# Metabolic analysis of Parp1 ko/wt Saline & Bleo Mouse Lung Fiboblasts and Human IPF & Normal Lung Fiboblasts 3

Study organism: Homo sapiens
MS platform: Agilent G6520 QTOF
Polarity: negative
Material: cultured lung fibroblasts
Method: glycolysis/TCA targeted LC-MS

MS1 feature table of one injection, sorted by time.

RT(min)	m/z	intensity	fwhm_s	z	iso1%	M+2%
31.00	194.908	1.2e3	27	-	-	-
31.00	177.043	8.8e2	12	-	-	-
31.00	249.970	5.9e2	11	-	-	-
31.02	130.992	6.8e2	12	-	-	-
31.02	387.020	6.6e2	14	-	-	-
31.02	209.070	6.2e2	18	-	-	-
31.05	129.091	8.6e2	47	-	-	-
31.05	709.942	6.7e2	73	-	-	-
31.05	225.080	5.9e2	5	-	-	-
31.07	113.021	6.1e2	36	-	-	-
31.09	339.027	7.6e2	11	-	-	-
31.09	757.978	5.8e2	45	-	-	-
31.10	174.955	8.0e2	10	-	-	-
31.10	183.004	6.2e2	39	-	-	-
31.14	1008.000	1.2e3	79	-	-	-
31.14	174.990	1.0e3	34	-	-	-
31.14	968.998	8.0e2	69	-	-	-
31.14	347.010	8.0e2	44	-	-	-
31.14	150.933	7.3e2	13	-	-	-
31.15	884.000	5.9e2	10	-	-	-
31.17	325.017	8.2e2	39	-	-	-
31.19	286.911	1.4e3	30	-	-	-
31.19	417.072	6.8e2	20	-	-	-
31.20	116.072	5.8e2	16	-	-	-
31.22	757.979	7.2e2	54	-	-	-
31.24	263.055	1.0e3	12	-	-	-
31.24	195.033	5.8e2	24	-	-	-
31.25	235.178	1.2e3	8	-	-	-
31.25	325.012	9.8e2	7	-	-	-
31.25	176.990	9.1e2	7	-	-	-
31.25	603.958	7.8e2	40	-	-	-
31.27	263.051	1.1e3	48	-	-	-
31.27	177.036	6.4e2	8	-	-	-
31.27	469.944	6.1e2	77	-	-	-
31.29	288.903	6.8e2	9	-	-	-
31.30	183.002	9.8e2	6	-	-	-
31.30	345.084	7.1e2	22	-	-	-
31.32	284.266	1.3e3	15	-	-	-
31.32	303.234	6.6e2	4	-	-	-
31.35	130.087	7.4e2	55	-	-	-
31.35	199.169	7.0e2	13	-	-	-
31.35	150.935	7.0e2	13	-	-	-
31.37	174.954	7.8e2	35	-	-	-
31.39	177.040	6.6e2	22	-	-	-
31.39	737.492	5.8e2	15	-	-	-
31.40	330.916	1.0e3	26	-	-	-
31.40	725.502	8.0e2	27	1	49	-
31.40	723.489	7.3e2	65	-	-	-
31.40	286.100	7.0e2	11	-	-	-
31.40	250.039	6.3e2	7	-	-	-
31.42	286.911	1.4e3	106	-	-	-
31.42	176.987	9.6e2	19	-	-	-
31.42	174.989	7.5e2	17	-	-	-
31.44	357.931	8.5e2	16	-	-	-
31.44	593.977	6.1e2	29	-	-	-
31.44	305.245	5.9e2	20	-	-	-
31.44	1006.981	5.8e2	30	-	-	-
31.45	258.919	1.1e3	7	-	-	-
31.50	269.247	6.7e2	18	-	-	-
31.52	345.089	8.7e2	12	-	-	-
31.54	92.927	7.1e2	48	-	-	-
31.55	725.508	7.2e2	14	-	-	-
31.57	284.268	1.2e3	9	-	-	-
31.57	121.034	1.1e3	41	-	-	-
31.57	417.075	7.5e2	17	-	-	-
31.57	316.059	6.1e2	15	-	-	-
31.57	481.963	6.0e2	22	-	-	-
31.59	271.156	6.5e2	56	-	-	-
31.60	279.231	6.7e2	52	-	-	-
31.62	305.248	5.8e2	14	-	-	-
31.64	435.084	7.9e2	50	-	-	-
31.64	858.977	6.6e2	80	-	-	-
31.65	242.175	8.2e2	21	-	-	-
31.65	209.069	6.2e2	14	-	-	-
31.67	994.027	7.4e2	73	-	-	-
31.67	151.053	7.3e2	38	-	-	-
31.67	710.963	5.9e2	44	-	-	-
31.69	183.004	1.0e3	16	-	-	-
31.69	305.017	1.0e3	36	-	-	-
31.69	345.085	6.3e2	6	-	-	-
31.70	269.243	8.2e2	10	-	-	-
31.70	347.005	6.0e2	12	-	-	-
31.74	271.083	8.0e2	27	-	-	-
31.74	984.998	6.1e2	13	-	-	-
31.79	174.989	8.0e2	11	-	-	-
31.79	199.169	7.5e2	18	-	-	-
31.79	1010.017	6.2e2	17	-	-	-
31.79	130.087	6.0e2	19	-	-	-
31.82	171.102	8.1e2	6	-	-	-
31.82	724.984	7.9e2	38	-	-	-
31.82	316.065	7.5e2	5	-	-	-
31.84	305.022	1.1e3	25	-	-	-
31.84	357.928	9.9e2	33	-	-	-
31.84	303.232	9.4e2	25	-	-	-
31.84	897.018	9.4e2	51	-	-	-
31.84	388.821	6.2e2	8	-	-	-
31.84	723.977	6.0e2	22	-	-	-
31.84	94.925	5.9e2	11	-	-	-
31.85	345.088	9.3e2	61	-	-	-
31.85	725.519	8.0e2	6	-	-	-
31.85	174.988	6.9e2	8	-	-	-
31.89	311.168	1.1e3	22	-	-	-
31.90	417.073	8.4e2	44	-	-	-
31.90	1036.058	6.0e2	46	-	-	-
31.92	999.016	9.3e2	72	-	-	-
31.94	235.182	1.2e3	13	-	-	-
31.94	150.934	7.3e2	56	-	-	-
31.94	435.079	7.3e2	12	-	-	-
31.94	593.977	6.0e2	33	-	-	-
31.97	1046.006	1.2e3	93	-	-	-
31.97	274.053	8.2e2	9	-	-	-
31.97	985.003	6.9e2	17	-	-	-
31.97	828.987	6.6e2	51	-	-	-
31.97	242.178	6.1e2	7	-	-	-
31.99	299.003	1.0e3	35	-	-	-
31.99	121.031	9.9e2	8	-	-	-
31.99	209.067	6.4e2	5	-	-	-
31.99	209.934	6.2e2	49	-	-	-
32.00	263.051	1.2e3	13	-	-	-
32.00	174.955	7.4e2	21	-	-	-
32.00	152.933	5.8e2	28	-	-	-
32.04	723.477	6.2e2	7	-	-	-
32.05	258.919	1.2e3	18	-	-	-
32.05	136.935	7.7e2	115	-	-	-
32.05	288.906	6.0e2	10	-	-	-
32.07	194.905	1.2e3	70	-	-	-
32.09	884.006	8.1e2	161	-	-	-
32.09	174.990	6.7e2	9	-	-	-
32.10	435.079	6.3e2	19	-	-	-
32.12	258.921	1.3e3	42	-	-	-
32.12	274.050	1.1e3	32	-	-	-
32.12	347.011	9.6e2	73	-	-	-
32.12	223.022	6.9e2	26	-	-	-
32.12	265.147	6.0e2	35	-	-	-
32.15	725.514	6.8e2	18	1	64	-
32.17	113.020	6.1e2	15	-	-	-
32.19	1007.999	1.1e3	39	-	-	-
32.19	151.050	7.5e2	13	-	-	-
32.19	983.256	7.0e2	7	-	-	-
32.19	960.974	6.2e2	19	-	-	-
32.20	177.038	7.5e2	36	-	-	-
32.22	311.168	1.1e3	33	-	-	-
32.22	249.972	5.8e2	26	-	-	-
32.24	269.246	8.1e2	25	-	-	-
32.27	723.978	5.9e2	45	-	-	-
32.29	116.972	1.5e3	35	-	-	-
32.29	263.055	1.1e3	12	-	-	-
32.29	724.492	6.8e2	6	-	-	-
32.29	262.063	6.5e2	26	-	-	-
32.29	757.983	6.5e2	30	-	-	-
32.29	195.034	5.9e2	10	-	-	-
32.30	1036.057	5.9e2	22	-	-	-
32.30	1010.017	5.8e2	21	-	-	-
32.32	330.922	6.5e2	9	-	-	-
32.32	265.148	6.5e2	27	-	-	-
32.32	968.995	6.2e2	22	-	-	-
32.34	232.925	1.7e3	14	-	-	-
32.34	152.932	7.3e2	22	-	-	-
32.35	253.217	1.3e3	68	-	-	-
32.37	312.907	6.9e2	6	-	-	-
32.39	121.032	1.1e3	47	-	-	-
32.39	325.016	8.3e2	20	-	-	-
32.39	293.179	7.4e2	15	-	-	-
32.40	176.989	9.3e2	42	-	-	-
32.44	357.933	6.8e2	13	-	-	-
32.45	298.999	7.3e2	6	-	-	-
32.45	435.086	6.8e2	13	-	-	-
32.47	223.018	7.7e2	7	-	-	-
32.49	293.175	8.8e2	26	-	-	-
32.50	724.985	6.4e2	69	-	-	-
32.52	305.018	1.1e3	74	-	-	-
32.54	357.929	7.9e2	29	-	-	-
32.54	325.020	7.7e2	7	-	-	-
32.54	150.935	6.7e2	11	-	-	-
32.55	271.154	6.4e2	6	-	-	-
32.55	173.957	6.2e2	72	-	-	-
32.59	330.917	9.4e2	80	-	-	-
32.59	279.231	6.8e2	37	-	-	-
32.60	340.999	5.9e2	17	-	-	-
32.62	262.059	1.0e3	11	-	-	-
32.62	593.979	7.0e2	9	-	-	-
32.62	1080.009	5.8e2	140	-	-	-
32.64	208.071	1.2e3	14	-	-	-
32.64	305.023	1.0e3	15	-	-	-
32.64	174.991	7.5e2	6	-	-	-
32.65	299.000	8.7e2	7	-	-	-
32.67	174.955	7.3e2	13	-	-	-
32.67	325.016	6.5e2	12	-	-	-
32.69	176.988	1.1e3	23	-	-	-
32.69	982.417	8.0e2	12	-	-	-
32.72	194.904	9.3e2	8	-	-	-
32.72	183.004	7.1e2	50	-	-	-
32.72	116.071	6.4e2	7	-	-	-
32.74	150.932	8.1e2	12	-	-	-
32.74	725.511	8.0e2	43	-	-	-
32.74	723.483	6.1e2	14	-	-	-
32.75	171.101	9.0e2	30	-	-	-
32.75	192.956	5.8e2	18	-	-	-
32.77	208.072	1.2e3	20	-	-	-
32.79	469.942	5.8e2	49	-	-	-
32.80	208.069	1.1e3	10	-	-	-
32.80	593.973	7.4e2	22	-	-	-
32.80	223.017	7.3e2	22	-	-	-
32.80	151.054	7.3e2	9	-	-	-
32.80	828.987	7.0e2	91	-	-	-
32.80	225.079	6.4e2	76	-	-	-
32.80	269.244	6.3e2	11	-	-	-
32.84	311.167	9.4e2	38	-	-	-
32.85	194.907	1.1e3	21	-	-	-
32.87	150.937	7.5e2	12	-	-	-
32.87	177.038	6.8e2	11	-	-	-
32.87	271.089	6.6e2	6	-	-	-
32.89	345.089	6.1e2	7	-	-	-
32.90	271.154	6.0e2	8	-	-	-
32.92	293.179	8.0e2	25	-	-	-
32.92	316.062	5.8e2	64	-	-	-
32.94	357.927	7.1e2	20	-	-	-
32.94	725.522	6.8e2	6	-	-	-
32.95	435.081	8.4e2	30	-	-	-
32.95	299.001	8.1e2	9	-	-	-
32.95	984.996	7.4e2	31	-	-	-
32.95	151.050	6.2e2	23	-	-	-
32.97	152.933	7.0e2	12	-	-	-
32.99	274.051	1.1e3	37	-	-	-
33.00	136.890	1.1e3	76	-	-	-
33.00	176.987	1.1e3	68	-	-	-
33.04	194.904	1.2e3	17	-	-	-
33.04	417.074	9.0e2	32	-	-	-
33.04	262.064	6.8e2	33	-	-	-
33.04	116.074	6.2e2	16	-	-	-
33.05	150.937	7.4e2	6	-	-	-
33.07	897.017	1.6e3	5	-	-	-
33.07	941.000	1.5e3	87	-	-	-
33.07	151.055	1.5e3	8	-	-	-
33.07	1046.006	1.4e3	22	-	-	-
33.07	796.020	1.2e3	172	-	-	-
33.07	715.973	1.2e3	33	-	-	-
33.07	603.959	1.1e3	22	-	-	-
33.07	481.965	8.3e2	12	-	-	-
33.07	305.247	7.7e2	14	-	-	-
33.07	265.148	6.7e2	20	-	-	-
33.07	840.006	6.3e2	14	-	-	-
33.07	1177.238	6.2e2	68	-	-	-
33.10	143.107	1.6e3	93	-	-	-
33.12	271.155	7.8e2	28	-	-	-
33.15	263.051	1.2e3	31	-	-	-
33.15	608.101	8.8e2	10	-	-	-
33.15	174.988	8.4e2	6	-	-	-
33.15	177.036	6.5e2	11	-	-	-
33.17	325.017	8.5e2	37	-	-	-
33.17	298.997	7.3e2	15	-	-	-
33.22	171.100	7.0e2	20	-	-	-
33.23	223.021	8.5e2	45	-	-	-
33.25	121.034	1.1e3	17	-	-	-
33.25	303.233	6.3e2	21	-	-	-
33.27	143.107	1.3e3	60	-	-	-
33.27	693.970	1.2e3	222	-	-	-
33.27	978.976	1.1e3	261	-	-	-
33.27	357.931	8.5e2	20	-	-	-
33.27	387.014	8.3e2	9	-	-	-
33.27	177.043	7.9e2	24	-	-	-
33.27	968.997	7.4e2	69	-	-	-
33.27	1010.023	7.0e2	155	-	-	-
33.27	1036.059	6.2e2	34	-	-	-
33.27	481.966	6.0e2	10	-	-	-
33.28	194.906	9.0e2	14	-	-	-
33.28	999.015	7.9e2	64	-	-	-
33.28	994.026	7.2e2	58	-	-	-
33.28	341.002	6.1e2	8	-	-	-
33.28	113.021	5.8e2	11	-	-	-
33.30	253.216	1.2e3	54	-	-	-
33.30	286.912	1.0e3	15	-	-	-
33.32	982.301	7.5e2	8	-	-	-
33.32	288.907	6.7e2	29	-	-	-
33.33	177.038	7.0e2	15	-	-	-
33.33	249.976	5.8e2	16	-	-	-
33.35	199.171	6.1e2	7	-	-	-
33.38	174.989	8.4e2	20	-	-	-
33.38	174.955	7.3e2	24	-	-	-
33.38	173.956	7.2e2	10	-	-	-
33.40	171.102	7.6e2	40	-	-	-
33.40	151.051	6.9e2	12	-	-	-
33.42	305.022	8.1e2	5	-	-	-
33.42	725.511	6.7e2	60	-	-	-
33.42	1005.007	6.0e2	93	-	-	-
33.45	999.024	7.1e2	6	-	-	-
33.47	177.043	7.2e2	7	-	-	-
33.47	265.149	7.1e2	6	-	-	-
33.47	316.061	6.0e2	16	-	-	-
33.48	258.920	1.5e3	92	-	-	-
33.48	312.904	6.1e2	18	-	-	-
33.50	269.244	7.3e2	5	-	-	-
33.52	171.135	1.5e3	11	-	-	-
33.52	305.018	7.7e2	8	-	-	-
33.52	130.087	7.5e2	85	-	-	-
33.53	274.052	1.0e3	34	-	-	-
33.53	709.939	8.0e2	23	-	-	-
33.55	121.030	1.2e3	9	-	-	-
33.57	235.180	1.1e3	54	-	-	-
33.57	305.248	6.3e2	85	-	-	-
33.58	176.045	1.6e3	29	-	-	-
33.58	129.090	8.8e2	38	-	-	-
33.60	286.908	9.6e2	7	-	-	-
33.60	280.978	6.0e2	12	-	-	-
33.62	724.488	7.9e2	20	-	-	-
33.62	150.934	6.2e2	26	-	-	-
33.62	279.234	6.2e2	18	-	-	-
33.63	271.084	8.2e2	28	-	-	-
33.63	151.055	5.9e2	7	-	-	-
33.65	263.054	9.2e2	6	-	-	-
33.65	271.154	6.0e2	12	-	-	-
33.67	469.942	7.9e2	10	-	-	-
33.67	183.004	7.8e2	5	-	-	-
33.67	724.481	7.8e2	19	-	-	-
33.67	481.962	6.9e2	14	-	-	-
33.67	387.017	6.6e2	20	-	-	-
33.68	999.016	1.1e3	46	-	-	-
33.68	249.972	7.7e2	14	-	-	-
33.68	593.976	7.3e2	13	-	-	-
33.68	303.229	6.9e2	21	-	-	-
33.73	293.177	8.5e2	26	-	-	-
33.73	177.037	8.3e2	14	-	-	-
33.73	316.058	6.3e2	10	-	-	-
33.75	345.088	8.9e2	33	-	-	-
33.77	199.167	7.6e2	6	-	-	-
33.77	177.042	6.8e2	7	-	-	-
33.80	199.171	7.2e2	21	-	-	-
33.82	235.178	1.2e3	46	-	-	-
33.82	286.909	8.5e2	44	-	-	-
33.82	195.035	5.9e2	9	-	-	-
33.83	263.053	1.2e3	60	-	-	-
33.83	113.020	6.0e2	23	-	-	-
33.85	330.921	6.2e2	9	-	-	-
33.85	969.002	6.0e2	7	-	-	-
33.85	242.175	5.8e2	31	-	-	-
33.87	248.042	1.6e3	237	-	-	-
33.87	828.982	6.1e2	11	-	-	-
33.88	116.072	5.8e2	70	-	-	-
33.92	269.243	7.3e2	10	-	-	-
33.93	279.231	7.7e2	10	-	-	-
33.95	724.995	7.0e2	12	-	-	-
33.95	271.156	6.2e2	44	-	-	-
33.97	199.167	7.1e2	5	-	-	-
33.98	288.910	5.8e2	37	-	-	-
34.00	284.267	1.5e3	172	-	-	-
34.00	208.071	1.4e3	65	-	-	-
34.00	121.033	9.8e2	31	-	-	-
34.02	305.021	1.1e3	16	-	-	-
34.02	709.946	6.7e2	16	-	-	-
34.02	174.955	6.5e2	19	-	-	-
34.02	177.043	6.4e2	10	-	-	-
34.02	151.051	5.9e2	24	-	-	-
34.03	274.050	1.2e3	26	-	-	-
34.03	174.990	8.1e2	16	-	-	-
34.05	171.100	6.8e2	11	-	-	-
34.07	325.014	5.8e2	8	-	-	-
34.08	263.049	1.1e3	15	-	-	-
34.08	279.234	6.2e2	36	-	-	-
34.08	209.067	6.2e2	37	-	-	-
34.08	262.060	5.9e2	21	-	-	-
34.12	303.232	6.2e2	31	-	-	-
34.15	299.001	1.2e3	61	-	-	-
34.15	253.215	1.2e3	20	-	-	-
34.15	715.971	9.6e2	16	-	-	-
34.15	435.085	7.6e2	17	-	-	-
34.15	136.934	7.2e2	18	-	-	-
34.15	271.082	6.2e2	15	-	-	-
34.15	339.032	5.9e2	35	-	-	-
34.17	693.970	8.8e2	24	-	-	-
34.17	757.979	7.0e2	116	-	-	-
34.17	345.007	5.8e2	11	-	-	-
34.20	176.989	1.0e3	20	-	-	-
34.20	199.169	7.9e2	35	-	-	-
34.20	1080.011	6.5e2	42	-	-	-
34.25	312.907	8.0e2	33	-	-	-
34.25	209.069	6.9e2	19	-	-	-
34.28	1005.005	6.0e2	38	-	-	-
34.30	176.990	9.8e2	12	-	-	-
34.30	183.005	8.2e2	41	-	-	-
34.30	387.019	8.2e2	14	-	-	-
34.32	208.071	1.4e3	40	-	-	-
34.32	177.039	8.1e2	34	-	-	-
34.32	316.059	6.7e2	17	-	-	-
34.35	345.086	8.0e2	43	-	-	-
34.37	142.019	6.5e2	11	-	-	-
34.38	330.918	9.6e2	68	-	-	-
34.38	211.062	7.1e2	26	-	-	-
34.43	435.079	7.8e2	7	-	-	-
34.43	129.092	7.7e2	34	-	-	-
34.43	136.936	6.3e2	14	-	-	-
34.45	150.933	7.1e2	22	-	-	-
34.47	311.166	9.9e2	17	-	-	-
34.48	193.056	1.4e3	5	-	-	-
34.48	116.973	1.3e3	8	-	-	-
34.48	174.994	9.0e2	6	-	-	-
34.48	357.932	7.9e2	43	-	-	-
34.48	725.520	6.2e2	23	-	-	-
34.48	380.986	6.0e2	11	-	-	-
34.50	303.234	7.4e2	17	-	-	-
34.53	603.959	7.4e2	20	-	-	-
